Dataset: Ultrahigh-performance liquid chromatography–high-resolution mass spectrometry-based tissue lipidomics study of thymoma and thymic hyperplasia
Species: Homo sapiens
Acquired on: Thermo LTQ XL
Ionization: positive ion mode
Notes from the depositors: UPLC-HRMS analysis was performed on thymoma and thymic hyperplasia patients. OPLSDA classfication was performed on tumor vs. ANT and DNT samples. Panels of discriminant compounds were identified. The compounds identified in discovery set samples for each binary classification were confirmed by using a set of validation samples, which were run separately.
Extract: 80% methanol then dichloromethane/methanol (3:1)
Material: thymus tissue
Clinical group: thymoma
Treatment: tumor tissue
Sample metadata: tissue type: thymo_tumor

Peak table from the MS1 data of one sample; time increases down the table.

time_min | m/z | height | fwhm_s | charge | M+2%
14.01 | 338.331 | 1.6e4 | 12 | - | -
14.01 | 814.798 | 1.4e4 | 19 | - | -
14.02 | 813.637 | 3.8e4 | 12 | - | -
14.02 | 813.744 | 3.7e4 | 29 | - | -
14.02 | 629.605 | 2.1e4 | 6 | - | -
14.04 | 814.658 | 4.3e4 | 14 | - | -
14.06 | 652.623 | 1.3e4 | 16 | 1 | -
14.06 | 200.119 | 1.1e4 | 4 | - | -
14.07 | 892.679 | 9.7e4 | 18 | 1 | -
14.07 | 818.652 | 5.8e4 | 21 | - | -
14.07 | 866.663 | 3.4e4 | 16 | 1 | -
14.07 | 692.674 | 3.0e4 | 22 | 1 | -
14.07 | 384.356 | 2.7e4 | 67 | - | -
14.07 | 628.602 | 2.5e4 | 21 | - | -
14.07 | 757.593 | 1.5e4 | 29 | - | -
14.07 | 813.585 | 1.3e4 | 13 | - | -
14.09 | 647.459 | 9.8e4 | 18 | - | -
14.09 | 594.582 | 3.3e4 | 21 | 1 | -
14.09 | 918.693 | 2.7e4 | 18 | - | -
14.09 | 844.668 | 2.4e4 | 20 | - | -
14.09 | 689.590 | 2.0e4 | 18 | - | -
14.09 | 879.202 | 1.0e4 | 18 | - | -
14.10 | 685.516 | 1.9e4 | 18 | 1 | -
14.12 | 691.671 | 7.9e4 | 21 | - | -
14.12 | 787.708 | 1.5e4 | 18 | 1 | -
14.12 | 787.615 | 1.2e4 | 24 | - | -
14.12 | 758.569 | 1.1e4 | 45 | - | -
14.13 | 668.595 | 3.5e4 | 22 | 1 | -
14.13 | 1029.951 | 1.8e4 | 19 | - | -
14.13 | 907.724 | 1.1e4 | 11 | 2 | -
14.13 | 684.568 | 1.1e4 | 17 | - | -
14.15 | 648.620 | 7.6e4 | 19 | - | -
14.15 | 919.697 | 1.8e4 | 16 | 1 | -
14.15 | 813.757 | 1.6e4 | 15 | - | -
14.16 | 665.654 | 1.3e4 | 20 | - | -
14.16 | 338.335 | 1.1e4 | 5 | - | -
14.18 | 813.566 | 1.5e4 | 8 | - | -
14.20 | 813.648 | 3.6e4 | 7 | - | -
14.20 | 669.542 | 2.7e4 | 17 | 1 | -
14.20 | 200.127 | 1.1e4 | 7 | - | -
